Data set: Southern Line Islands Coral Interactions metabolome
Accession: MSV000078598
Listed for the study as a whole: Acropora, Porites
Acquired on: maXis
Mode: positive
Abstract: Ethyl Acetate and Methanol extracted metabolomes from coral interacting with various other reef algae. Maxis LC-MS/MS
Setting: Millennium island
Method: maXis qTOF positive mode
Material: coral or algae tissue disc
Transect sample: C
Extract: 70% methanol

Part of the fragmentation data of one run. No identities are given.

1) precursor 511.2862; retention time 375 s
Ion m/z,Int.
511.2877,100.0
493.1947,15.7
459.1762,19.1
413.9552,15.4
412.8666,14.7
408.8405,17.7
367.2461,18.1
365.0525,16.7
351.9055,18.4
338.8786,16.0
335.2138,18.4
327.1190,15.0
308.1092,20.5
301.1306,14.7
285.1302,18.4
246.0713,15.0
229.0730,17.4
178.0920,18.8
135.0811,15.0
128.0618,15.0
123.1172,18.4
104.1113,18.8

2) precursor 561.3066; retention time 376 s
Ion m/z,Int.
561.3052,100.0
539.3094,6.4
507.2478,5.5
480.2075,7.6
434.7447,6.3
421.2561,6.1
410.8474,6.4
359.2504,5.5
359.1862,5.7
332.2509,5.7
299.1311,6.1
295.2009,10.3
292.2249,6.7
259.0834,5.7
256.8681,5.3
249.1030,5.7
231.1746,6.1
201.0903,5.8
186.0462,6.1
158.9986,6.8
138.1285,6.8
75.9946,7.8

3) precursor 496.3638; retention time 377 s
Ion m/z,Int.
496.3613,99.3
494.3396,17.2
478.3621,43.2
444.3710,19.6
415.1186,17.9
369.8944,16.9
365.1365,18.2
313.2769,29.1
291.1542,16.6
282.7494,18.9
275.0714,17.6
265.1411,16.6
249.1313,16.6
237.1521,67.6
236.1480,100.0
227.1164,19.6
219.9630,20.9
211.0927,17.2
195.1098,17.2
184.0714,45.9
165.0954,16.2
133.0373,16.6

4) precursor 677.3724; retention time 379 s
Ion m/z,Int.
677.3730,100.0
675.5065,13.1
581.5753,12.3
569.7947,11.5
547.5261,12.6
530.5450,11.0
525.1220,12.3
522.0207,11.3
518.3393,12.3
446.2779,11.8
430.1754,12.3
410.3152,11.3
410.2829,11.0
410.2144,15.1
339.3041,11.3
338.2747,10.8
307.1495,12.6
293.1341,11.3
264.2422,25.9
263.2260,13.6
191.0693,13.6
175.1456,12.3

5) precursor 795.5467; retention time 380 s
Ion m/z,Int.
795.5449,100.0
730.6223,19.3
676.2257,17.9
632.7236,20.8
591.2579,21.7
541.3312,16.5
526.3359,24.5
504.2848,27.8
495.2698,19.8
478.1250,26.4
448.9180,18.9
439.3007,20.3
439.1046,19.8
438.1876,17.9
437.1903,19.3
422.1063,16.5
401.2505,16.5
383.1676,20.8
382.9651,17.5
335.1813,17.5
242.2867,17.9
125.0550,15.1

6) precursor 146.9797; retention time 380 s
Ion m/z,Int.
137.8596,4.8
133.9617,28.6
133.0812,40.9
123.9624,32.4
116.9298,36.2
108.0593,34.3
105.9573,37.1
103.9551,100.0

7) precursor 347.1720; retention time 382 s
Ion m/z,Int.
347.1768,76.5
333.2669,40.9
297.8755,53.0
293.0601,43.5
275.1498,100.0
275.0512,41.7
261.1277,44.3
228.0598,49.6
223.9895,47.8
217.0424,44.3
210.0411,46.1
209.0859,80.0
206.0194,46.9
200.9997,51.3
200.0468,44.3
191.0442,49.6
187.0762,40.9
182.0284,43.5
175.0374,43.5
165.0414,46.9
164.9290,42.6
156.0358,60.0

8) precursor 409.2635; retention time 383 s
Ion m/z,Int.
409.2664,100.0
407.1838,40.3
406.2929,15.0
406.2231,17.1
393.2409,15.0
389.2728,16.0
375.2441,18.4
359.2461,15.7
345.3057,16.0
335.2027,17.1
334.8457,16.0
321.0672,14.7
307.1874,15.7
295.1417,16.7
279.1494,15.4
256.9251,15.0
252.1432,18.4
242.2741,14.3
235.1215,15.7
228.0739,15.0
218.1511,17.1
140.9613,16.7

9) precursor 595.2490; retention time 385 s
Ion m/z,Int.
595.2510,100.0
593.3839,20.8
532.1687,22.2
458.1619,25.5
390.8964,19.9
382.1473,25.9
375.0253,22.7
369.2322,29.6
347.1688,26.4
343.3117,24.1
337.1516,19.9
335.2579,25.9
333.1982,21.8
282.9734,24.1
265.9679,23.6
244.2639,22.7
242.8693,19.4
242.2803,22.2
237.0792,20.4
153.0534,20.8
122.1070,25.0
117.0137,21.3

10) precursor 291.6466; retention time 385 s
Ion m/z,Int.
275.9268,53.2
274.1049,60.6
243.0492,58.5
233.0939,86.2
233.0270,69.1
229.0911,67.0
226.0108,77.6
218.0543,69.1
208.1131,54.2
207.1438,58.5
202.1754,60.6
185.0917,58.5
184.0736,61.7
171.0971,86.2
160.1311,73.4
147.0321,59.6
131.0034,100.0
120.9648,54.2
113.8873,64.9
107.0849,52.1
104.1093,55.3
98.9715,51.1

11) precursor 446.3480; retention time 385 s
Ion m/z,Int.
446.3519,41.7
415.2359,15.1
402.3512,15.5
389.2337,18.0
383.2998,15.1
377.2182,16.2
367.8567,21.6
355.0675,16.2
347.9962,18.0
337.2612,20.1
312.0836,21.6
294.8230,15.8
284.9791,18.0
265.2187,16.9
261.1440,15.8
249.0992,16.9
248.1331,18.7
236.1469,100.0
218.1366,18.7
183.1958,18.3
140.1494,15.5
100.1113,14.7

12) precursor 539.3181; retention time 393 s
Ion m/z,Int.
539.3158,100.0
537.3368,32.8
515.6913,26.3
407.1841,28.5
390.8608,26.9
368.8650,27.4
339.9786,32.3
304.9761,23.7
284.3040,23.1
282.0935,24.7
279.0431,29.0
259.2305,26.3
258.2668,25.3
249.1844,24.7
221.0770,26.3
201.1635,23.1
163.1091,23.1
149.0905,24.2
144.9160,25.8
131.0865,24.7
123.1150,23.1
121.1005,46.8

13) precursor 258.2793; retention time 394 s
Ion m/z,Int.
256.2045,75.8
252.9372,23.7
234.9328,39.4
231.9436,22.7
229.1122,24.7
217.0562,26.8
213.0692,23.2
199.1109,22.7
198.9185,22.7
186.1194,23.2
184.1074,28.8
183.1150,29.3
174.1171,24.7
172.1113,42.4
171.1024,100.0
163.9439,25.8
158.0300,24.7
156.0820,25.2
134.9401,24.7
123.0775,22.7
117.0546,24.2
108.0882,25.2

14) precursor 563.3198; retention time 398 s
Ion m/z,Int.
563.3190,100.0
473.1633,13.0
462.6588,12.7
411.0529,12.7
406.8349,12.4
406.1608,13.6
327.1155,15.7
320.2290,18.1
319.2441,12.4
319.2192,12.4
307.1981,17.8
293.1270,14.5
288.9203,13.3
242.2834,15.4
220.9262,12.4
209.0012,15.1
184.0669,14.5
175.0744,15.7
165.1592,12.7
151.1095,15.4
133.0578,16.6
119.0831,12.1

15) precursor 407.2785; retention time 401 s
Ion m/z,Int.
389.2665,75.4
384.2315,86.0
377.0094,100.0
375.2377,82.5
337.2538,80.7
324.9663,75.4
312.8505,93.0
310.0581,75.4
304.1880,75.4
304.1012,75.4
292.1532,96.5
283.2681,70.2
282.9767,73.7
264.9659,86.0
264.7585,91.2
252.1433,98.2
244.1674,75.4
207.0950,91.2
182.0553,84.2
167.1036,75.4
151.0752,73.7
52.9413,86.0

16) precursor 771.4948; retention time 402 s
Ion m/z,Int.
724.2442,72.9
701.6910,66.1
700.4948,74.6
660.7771,74.6
537.1248,100.0
487.2325,69.5
461.2469,76.3
433.2184,83.1
426.1431,71.2
407.1801,98.3
405.1905,69.5
392.2944,78.0
389.3042,67.8
383.0970,64.4
375.2299,69.5
357.1405,64.4
258.2668,66.1
241.1291,72.9
223.1444,74.6
215.1514,81.4
189.0168,91.6
147.0875,78.0

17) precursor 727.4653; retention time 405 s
Ion m/z,Int.
727.4553,100.0
725.3102,13.5
635.2369,15.2
583.2458,12.1
563.3320,15.2
555.9354,14.9
541.6128,13.8
510.2412,13.5
501.1869,13.5
463.2322,20.8
461.2852,12.1
435.1591,12.5
403.1537,14.2
395.2761,15.2
377.2101,14.5
376.2444,11.8
352.2115,17.0
337.1623,12.1
331.1086,14.2
319.2194,12.5
242.1934,13.1
239.2383,15.6

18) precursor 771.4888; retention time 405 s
Ion m/z,Int.
771.4805,100.0
653.1911,21.7
602.2839,27.0
588.2941,15.0
585.2953,15.7
577.2866,17.6
406.2888,15.7
392.3021,14.6
380.2390,14.6
377.2350,16.9
375.2452,14.6
348.1110,15.4
344.1675,21.7
343.1971,15.7
337.2168,22.1
335.1662,15.7
292.2279,15.4
256.2970,17.6
237.1066,17.2
207.7829,19.1
107.0684,16.1
54.9142,15.4

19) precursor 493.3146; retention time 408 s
Ion m/z,Int.
493.3130,100.0
491.3326,14.6
445.0968,11.9
437.1977,14.6
419.1853,11.6
414.0889,11.9
387.1279,13.8
366.1638,14.0
331.1631,14.6
315.0475,13.8
313.2728,28.1
292.0580,11.6
290.2886,11.4
265.0015,13.2
258.1518,11.6
239.2355,17.5
233.2793,12.2
229.0399,11.1
174.0935,14.0
168.9534,13.5
151.1560,12.2
125.1328,12.2

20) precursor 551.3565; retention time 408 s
Ion m/z,Int.
551.3555,100.0
549.8520,10.2
549.3999,25.4
548.3958,10.9
530.3658,12.1
364.9005,8.7
364.2088,9.6
351.0212,8.5
331.1631,7.7
322.8316,8.2
303.1372,8.5
276.1186,9.0
258.2797,8.4
251.1362,9.6
245.2229,8.7
237.1497,9.6
236.1467,31.1
235.1342,9.4
232.1255,8.0
144.1002,8.4
135.0811,8.7
116.9964,7.5

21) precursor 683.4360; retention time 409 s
Ion m/z,Int.
683.4304,100.0
621.2160,16.5
604.6798,13.7
581.7282,14.7
553.8165,14.4
477.2544,17.5
426.1472,13.7
415.2235,18.9
391.2977,16.1
363.1687,14.7
361.2256,18.2
353.2021,15.1
349.2744,15.1
348.2857,15.8
345.1727,14.4
303.2410,17.2
289.1536,14.4
231.1020,16.8
226.9512,13.7
222.9482,14.0
215.1105,16.5
145.0238,13.7

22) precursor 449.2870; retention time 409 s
Ion m/z,Int.
449.2838,100.0
447.2808,20.4
447.2039,14.4
439.2501,14.4
387.1826,18.4
386.8576,14.7
384.1652,17.1
337.2794,16.7
337.1588,15.4
328.4053,14.7
300.9821,14.7
289.8716,18.4
278.1097,14.1
266.1496,17.1
233.1576,20.4
203.0564,14.7
163.1523,15.7
163.1116,14.7
162.1040,15.7
153.0386,19.1
135.1158,16.1
123.9356,16.7

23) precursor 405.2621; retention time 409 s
Ion m/z,Int.
405.2615,100.0
403.2718,12.7
403.2305,15.8
363.0056,16.1
357.8969,13.6
347.1760,16.5
327.1801,13.6
293.1753,24.4
277.9371,13.6
275.1206,13.3
273.8676,13.6
269.9128,19.3
209.0702,16.8
207.1265,19.6
195.0901,19.9
174.0356,13.9
153.0115,13.0
139.0045,12.7
137.0941,13.6
134.0652,13.0
133.0578,24.4
123.1194,13.9

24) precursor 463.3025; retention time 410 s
Ion m/z,Int.
463.3007,100.0
461.3228,11.9
461.2843,19.6
448.3404,18.9
390.1998,10.1
349.0808,11.4
337.8825,11.4
334.0484,12.1
323.1460,16.5
278.1891,10.8
259.1246,10.8
227.1430,9.9
199.0995,10.8
174.9373,9.9
171.0633,9.9
169.0800,10.3
168.0792,21.5
160.9985,9.7
156.0719,10.1
133.1013,10.3
127.0322,9.7
106.9592,12.5

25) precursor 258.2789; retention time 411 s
Ion m/z,Int.
243.0585,66.7
236.9383,54.2
234.9542,45.8
216.9242,41.7
214.1076,49.0
201.0196,39.6
195.0235,39.6
173.0735,37.5
169.1217,49.0
165.1259,39.6
161.0921,40.6
152.9993,43.8
147.1142,46.9
139.0046,51.0
138.0933,39.6
135.0419,59.4
133.0608,100.0
130.9997,37.5
130.9222,41.7
129.0547,43.8
123.0753,53.1
99.0428,46.9

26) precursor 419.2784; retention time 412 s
Ion m/z,Int.
419.2757,100.0
401.2126,17.3
371.2274,16.1
361.6533,16.1
361.1653,16.9
322.0704,18.1
307.1651,19.2
301.1963,15.4
279.1543,21.2
272.8542,20.4
268.9854,15.0
233.0301,16.1
221.0530,22.3
203.0451,18.8
179.1011,23.1
168.1989,18.5
155.0692,15.4
146.9834,20.8
142.9747,17.3
142.0595,16.1
110.8766,19.2
109.0994,21.2

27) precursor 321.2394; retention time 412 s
Ion m/z,Int.
299.9059,52.7
291.0894,36.3
264.1275,36.3
261.1633,40.6
252.1465,33.0
209.0674,53.9
181.0810,30.8
165.9864,51.7
158.9973,53.9
155.0122,5.5
149.0055,58.3
145.0742,41.7
139.1126,73.6
137.0568,57.1
112.9843,100.0
109.0276,54.9

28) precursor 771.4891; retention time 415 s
Ion m/z,Int.
771.4873,100.0
749.2176,22.6
729.2127,27.1
728.1275,23.3
707.7090,22.6
704.3087,27.1
645.8215,55.3
639.8821,26.4
629.9175,28.3
585.8014,23.9
519.2500,24.5
447.2492,23.3
426.8378,22.6
409.1746,23.3
404.2777,28.3
392.3260,22.6
365.2769,23.3
361.2711,23.9
359.1256,27.1
326.0724,28.3
303.1406,23.9
117.0976,35.8

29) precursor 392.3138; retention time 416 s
Ion m/z,Int.
392.3126,100.0
373.2144,68.4
347.9741,45.9
347.2987,44.9
335.1756,47.9
331.2321,46.9
319.1838,50.0
317.2808,43.9
311.9080,69.4
279.1311,78.6
269.2205,47.9
236.1639,42.8
229.0280,49.0
215.1779,39.8
200.9294,51.0
189.1278,52.1
179.0682,52.1
175.1166,45.9
149.0231,39.8
140.1427,52.1
139.1126,40.8
125.1128,65.3

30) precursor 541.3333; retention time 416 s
Ion m/z,Int.
541.3321,100.0
519.3093,11.1
498.2911,11.1
459.5135,12.6
451.4896,14.0
442.4850,13.4
435.8034,14.0
432.2293,13.7
406.2653,11.8
399.2157,11.1
382.4471,15.8
371.1662,11.3
322.7066,16.8
301.8911,11.1
291.2322,11.3
272.2464,12.4
271.3277,11.1
270.3119,14.2
175.0692,12.1
168.9768,12.6
131.0817,12.6
113.8427,13.2

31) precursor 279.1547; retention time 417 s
Ion m/z,Int.
277.1382,44.7
262.9805,33.3
227.1342,43.9
221.0357,36.4
211.1214,49.2
201.0648,34.1
196.0839,36.4
180.9465,35.6
176.0475,38.6
173.0447,32.6
172.0617,40.2
167.0345,37.1
165.9018,42.4
165.0109,37.1
164.9214,40.2
156.0274,32.6
152.9943,37.1
149.0224,100.0
148.0450,43.9
144.0691,36.4
139.0422,34.1
115.0243,40.2

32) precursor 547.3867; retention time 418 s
Ion m/z,Int.
545.3226,72.2
544.2938,48.5
531.3885,45.4
469.9133,61.9
459.3058,100.0
423.2025,45.4
377.2491,46.4
357.2235,48.5
339.2839,46.4
303.1199,50.5
292.7080,48.5
281.1784,57.7
280.1315,50.5
270.3073,68.0
269.2106,51.6
236.9169,47.4
228.8773,55.7
191.1022,54.6
184.0680,59.8
133.0813,45.4
131.0635,49.5
124.0266,48.5

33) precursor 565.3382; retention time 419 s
Ion m/z,Int.
565.3325,100.0
563.3708,21.9
563.3242,43.3
562.8737,25.4
562.3544,21.9
475.2127,20.9
460.3323,21.4
436.2474,26.9
436.1060,22.4
429.2174,20.4
426.2866,34.8
415.0164,30.8
409.3111,25.4
405.1862,21.4
379.8392,21.4
322.1985,24.4
321.1776,22.9
311.1522,25.9
310.1349,19.9
291.1468,23.4
270.3108,19.9
182.0498,23.9

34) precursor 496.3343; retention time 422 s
Ion m/z,Int.
496.3375,100.0
494.3068,60.8
493.8088,40.8
445.2727,33.1
445.0460,35.4
441.9987,43.8
419.7453,34.6
388.1660,40.8
365.1548,35.4
355.1571,33.8
351.1588,39.2
327.2839,33.1
323.1532,32.3
306.2322,43.1
301.1442,33.1
287.1905,37.7
253.1491,41.5
233.1787,32.3
229.0306,43.8
187.1143,33.8
187.0925,36.2
104.1051,66.2

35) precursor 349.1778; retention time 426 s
Ion m/z,Int.
349.1743,48.9
347.3393,52.2
315.0616,43.3
304.1706,58.9
266.1497,60.0
260.9638,45.6
249.0902,43.3
216.9975,45.6
204.1100,53.3
203.1301,46.7
193.1573,47.8
189.0250,50.0
180.1483,60.0
179.1407,65.6
171.0788,44.4
162.1015,45.6
157.0108,42.2
137.1290,47.8
128.0798,64.5
123.0797,100.0
109.1003,52.2
109.0629,57.8

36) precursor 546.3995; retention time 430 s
Ion m/z,Int.
546.4031,64.8
532.3976,64.8
502.2655,66.2
489.1978,62.0
472.7644,62.0
445.4658,67.6
390.2115,74.7
389.2214,60.5
380.0681,69.0
319.1641,78.9
315.2592,73.2
301.1407,69.0
292.1628,78.9
291.2338,100.0
265.0012,69.0
243.0489,60.5
207.1378,62.0
182.8051,64.8
181.0816,84.5
177.1128,74.7
135.0787,60.5
121.0609,90.1

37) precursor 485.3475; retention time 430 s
Ion m/z,Int.
446.8784,43.1
419.1800,100.0
411.8356,41.3
410.8406,44.0
362.9446,48.6
321.8378,40.4
281.1447,44.9
273.1662,44.9
247.2151,56.9
235.1553,52.3
233.1938,43.1
226.0793,46.8
223.0134,42.2
222.8975,42.2
220.9259,41.3
207.1492,42.2
205.1147,44.0
179.0013,38.5
165.1001,52.3
148.1102,40.4
147.0777,44.9
123.0773,46.8

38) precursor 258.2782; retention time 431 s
Ion m/z,Int.
236.9414,37.5
234.9631,45.8
234.9312,40.6
225.0511,42.7
222.9303,57.3
206.8801,43.8
201.0561,40.6
200.9940,52.1
183.9156,45.8
175.0900,37.5
172.1033,37.5
171.1073,38.5
168.9533,43.8
166.0785,46.9
162.9540,41.7
154.9377,53.1
138.0441,53.1
125.0659,57.3
123.9799,41.7
118.9179,85.4
96.0199,100.0
91.0523,41.7

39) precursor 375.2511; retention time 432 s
Ion m/z,Int.
375.2456,100.0
373.2146,10.5
360.2614,12.3
351.1066,9.8
345.1835,9.4
284.2769,9.6
284.1562,10.9
254.1253,9.6
249.1047,16.9
243.9185,9.4
237.1065,11.9
237.0146,10.3
199.1500,10.7
197.1329,10.5
194.9926,9.2
184.1207,9.2
155.0021,9.2
147.1164,9.0
136.1053,9.2
128.9529,11.5
123.0442,9.2
119.0134,10.9

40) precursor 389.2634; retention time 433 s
Ion m/z,Int.
360.1891,54.2
337.1695,53.0
331.2207,53.0
327.3851,63.9
313.2023,55.4
301.1303,56.6
295.0961,59.0
289.1331,55.4
277.1378,57.8
272.8867,51.8
267.1504,61.5
247.1619,72.3
246.9523,63.9
219.0956,55.4
194.1126,100.0
176.8825,63.9
165.0490,54.2
149.0952,59.0
149.0272,59.0
106.9160,57.8
98.9833,62.6
86.0763,51.8

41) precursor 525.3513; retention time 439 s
Ion m/z,Int.
525.3511,100.0
523.7783,20.2
523.3356,20.6
522.3985,19.5
522.3452,52.8
522.2571,16.9
521.7978,17.2
497.1900,21.7
497.0258,17.6
479.1992,28.1
468.9648,17.2
452.7889,19.5
395.2094,17.6
380.3250,16.5
361.2373,16.5
316.2922,25.9
281.1753,16.5
265.1349,16.5
249.1124,16.5
228.1824,16.9
211.1620,17.6
118.0883,18.0

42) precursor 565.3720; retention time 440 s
Ion m/z,Int.
563.3748,100.0
548.2145,57.5
509.1672,68.5
473.2580,72.6
466.2827,63.0
449.2967,69.8
433.8272,63.0
400.7993,64.4
371.0928,60.3
355.8213,58.9
351.2185,64.4
344.2228,60.3
323.8297,61.6
303.1923,57.5
286.3007,58.9
274.1177,58.9
249.1779,65.7
192.1130,61.6
171.0943,68.5
158.9795,73.9
155.1087,78.1
149.1341,64.4

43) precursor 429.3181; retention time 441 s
Ion m/z,Int.
429.3162,100.0
427.2796,25.1
426.8626,22.5
393.2768,28.3
393.2333,29.8
344.9843,26.7
336.3737,23.6
311.1210,21.5
305.1817,20.9
304.8792,25.7
296.3354,22.5
295.1591,26.2
239.2262,25.7
226.1365,29.3
214.9384,24.1
208.1275,28.3
195.1013,21.5
159.1152,22.0
157.0383,20.9
123.0841,26.7
120.9560,23.6
109.1066,29.8

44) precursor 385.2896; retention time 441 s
Ion m/z,Int.
385.2900,100.0
383.1868,21.2
325.1674,21.8
324.3210,22.4
285.0934,31.8
276.1021,24.6
262.1388,28.5
209.1451,21.2
193.0495,22.4
187.0709,23.5
165.1285,25.1
146.0972,29.1
141.0394,24.6
140.1379,29.6
139.0750,29.6
137.0499,22.9
134.0953,25.1
123.1138,25.7
119.0831,24.6
107.0829,21.2
95.0842,21.2
82.9134,29.1

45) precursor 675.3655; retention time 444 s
Ion m/z,Int.
633.9858,12.5
589.2995,12.2
546.9673,11.2
506.2039,11.2
493.2438,11.5
454.1791,13.5
392.3185,15.8
391.1747,12.0
390.2831,12.0
388.2529,12.2
367.1053,13.3
362.2784,12.0
352.1560,17.6
350.1789,38.5
349.3939,12.0
349.2451,15.3
349.1772,100.0
349.1000,11.5
319.2274,19.9
305.1506,11.5
292.2623,13.0
137.0593,11.5

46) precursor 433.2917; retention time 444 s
Ion m/z,Int.
433.2890,100.0
431.2469,41.6
391.0659,27.5
375.2805,28.9
375.2496,32.2
373.2318,30.2
346.0204,34.9
321.1283,31.5
315.2386,28.2
300.0646,33.5
291.1746,39.6
279.0933,28.9
276.8601,29.5
273.0451,30.2
263.0872,32.2
255.0563,34.2
250.1124,29.5
221.1069,26.9
200.9408,27.5
187.1446,32.2
158.9673,29.5
109.1016,30.9

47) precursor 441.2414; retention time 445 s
Ion m/z,Int.
382.9183,66.2
331.0403,66.2
288.2341,90.1
287.2618,66.2
277.0787,66.2
269.2277,100.0
251.0986,80.3
245.2231,97.2
243.2108,70.4
227.1704,71.8
213.1594,78.9
203.1791,67.6
185.0594,66.2
175.1114,71.8
163.1067,69.0
161.1301,64.8
157.0905,66.2
155.0109,66.2
147.0780,64.8
121.0984,66.2
107.0833,80.3
98.9865,69.0

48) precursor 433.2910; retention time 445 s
Ion m/z,Int.
433.2917,100.0
431.2702,19.4
375.2552,19.0
372.1796,28.2
353.3113,20.6
345.2806,18.5
345.2323,19.0
296.2125,17.7
279.1567,18.5
277.1419,17.7
251.0861,16.9
249.1723,20.2
247.0969,19.4
220.1492,17.3
207.0925,18.1
182.8864,21.4
175.1484,17.7
164.9216,21.4
158.0603,25.0
155.0694,20.2
138.9837,18.1
136.0338,19.4

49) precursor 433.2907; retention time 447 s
Ion m/z,Int.
433.2908,100.0
431.2763,35.3
431.2408,37.1
413.3039,21.7
395.2174,19.5
377.2610,23.5
373.1591,19.5
350.0788,19.9
282.3112,24.4
279.1632,19.9
273.1504,19.0
272.2367,25.8
230.8086,17.7
226.9545,18.1
224.1001,19.0
207.1411,18.6
161.1074,24.9
147.1191,20.4
147.0829,24.4
137.1292,25.3
112.9992,18.6
106.9759,19.0

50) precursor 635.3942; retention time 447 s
Ion m/z,Int.
635.3953,16.9
633.3679,24.3
418.9636,16.9
375.2612,17.7
363.1730,16.5
362.1572,17.3
360.0959,18.4
349.2191,18.4
349.1783,100.0
335.1777,17.7
325.1246,19.6
319.2159,16.9
311.2231,16.5
309.1999,37.6
309.1721,16.9
307.2231,32.5
307.1565,16.5
307.0902,16.9
305.1715,25.1
271.1147,19.2
257.2287,23.1
252.1309,22.7

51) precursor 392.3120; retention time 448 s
Ion m/z,Int.
390.2941,67.6
390.2661,46.1
375.0991,46.1
330.0269,46.1
297.2029,43.1
276.1870,47.1
276.1220,46.1
275.2330,45.1
270.9147,46.1
263.1857,100.0
262.2047,49.0
227.1553,56.9
196.0867,52.0
192.1381,49.0
155.0085,66.7
149.0224,52.0
140.1497,52.9
136.0823,56.9
123.0716,51.0
115.9161,48.0
109.1024,44.1
98.9597,47.1

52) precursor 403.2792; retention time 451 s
Ion m/z,Int.
403.2846,100.0
401.2732,43.4
361.2785,45.3
355.2136,71.7
347.1376,38.7
345.2466,41.5
331.1919,38.7
331.1231,39.6
312.2452,46.2
293.1336,38.7
261.0441,42.5
255.1799,50.9
243.0987,38.7
241.0797,39.6
237.1220,41.5
235.0974,39.6
186.0432,42.5
173.1336,41.5
158.0875,38.7
145.0933,45.3
143.0913,40.6
109.0982,51.9

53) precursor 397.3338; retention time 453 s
Ion m/z,Int.
357.1517,51.0
337.2500,47.9
314.0414,43.9
295.1851,44.9
279.1960,51.0
275.2790,51.0
270.8555,53.1
270.1779,45.9
256.0486,65.3
247.0337,50.0
223.0979,45.9
193.0522,44.9
183.1148,51.0
177.1582,50.0
165.1642,55.1
135.0834,56.1
133.0577,52.1
123.1348,42.8
123.0774,42.8
121.1004,100.0
121.0479,49.0
109.1002,50.0

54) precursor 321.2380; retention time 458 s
Ion m/z,Int.
319.1658,52.8
274.2564,98.1
267.1637,64.2
246.8587,18.9
224.1595,75.5
224.1148,86.8
221.7923,9.4
221.0800,83.0
206.1910,83.0
203.0763,73.6
185.1323,66.0
154.9725,86.8
139.1079,75.5
124.0861,67.9
121.0961,98.1
105.0720,100.0

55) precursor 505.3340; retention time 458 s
Ion m/z,Int.
505.3374,100.0
503.3703,93.9
445.2983,47.5
444.2993,47.5
441.1543,59.6
413.3804,50.5
392.2906,47.5
375.2531,46.5
363.2029,46.5
359.2447,75.8
321.1673,46.5
312.2418,47.5
293.1747,47.5
279.2227,51.5
261.1118,47.5
238.0823,53.5
195.1652,49.5
194.0324,48.5
187.0355,53.5
165.0773,54.5
108.0551,59.6
97.0975,53.5

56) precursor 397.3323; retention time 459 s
Ion m/z,Int.
342.1731,38.5
341.1714,80.2
313.1181,40.6
311.1174,64.6
310.9033,53.1
308.1406,39.6
303.2065,45.8
297.2020,50.0
285.1685,45.8
247.0589,38.5
245.2229,52.1
243.1360,46.9
199.0688,45.8
156.1342,39.6
155.0097,53.1
153.0509,54.2
151.1462,100.0
123.1186,55.2
123.0753,42.7
111.1114,37.5
109.0629,50.0
99.0448,47.9

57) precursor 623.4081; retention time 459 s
Ion m/z,Int.
623.4082,100.0
621.4108,44.7
606.4000,22.8
605.3877,30.1
483.5107,18.7
463.2504,17.1
436.1488,19.1
374.2943,21.5
347.1767,21.9
342.1847,17.1
312.1720,18.3
304.1607,17.5
265.1316,17.5
263.1713,17.5
237.1091,21.9
222.9041,18.7
221.0656,21.9
207.1097,18.3
203.0965,18.3
195.1155,20.7
177.1109,20.3
133.1338,17.1

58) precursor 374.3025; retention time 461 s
Ion m/z,Int.
374.2985,65.9
372.2293,46.6
341.1838,50.0
328.9001,52.3
327.2094,48.9
318.2069,45.5
298.0203,47.7
285.0264,51.1
273.9536,46.6
263.1292,48.9
260.1064,47.7
239.0663,56.8
230.2767,50.0
193.0857,40.9
157.1008,51.1
155.0099,100.0
144.9928,47.7
135.1137,47.7
133.0993,63.6
109.1046,50.0
106.0413,38.6
101.0155,42.0

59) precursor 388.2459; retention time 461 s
Ion m/z,Int.
388.2491,49.0
341.1793,75.0
333.1113,45.0
331.1671,45.0
316.9230,66.0
313.3369,46.0
301.2000,45.0
294.3143,47.0
286.1430,45.0
276.1197,100.0
273.2293,49.0
232.1015,46.0
212.0973,50.0
205.1608,45.0
204.1472,44.0
193.0967,46.0
177.0941,49.0
176.1123,72.0
163.0305,52.0
154.0672,58.0
146.9526,51.0
121.1050,48.0

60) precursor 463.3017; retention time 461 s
Ion m/z,Int.
463.3062,100.0
461.3287,50.0
461.2654,33.3
461.2165,37.7
451.1896,38.4
403.3276,34.1
402.1959,30.4
391.2864,36.2
378.3636,31.2
355.2216,35.5
279.2064,35.5
263.1195,36.2
245.0673,31.2
234.9605,31.9
208.1449,37.7
201.1157,34.1
185.0757,36.2
178.0895,38.4
145.0959,32.6
127.0684,36.2
123.0754,29.7
121.0999,35.5
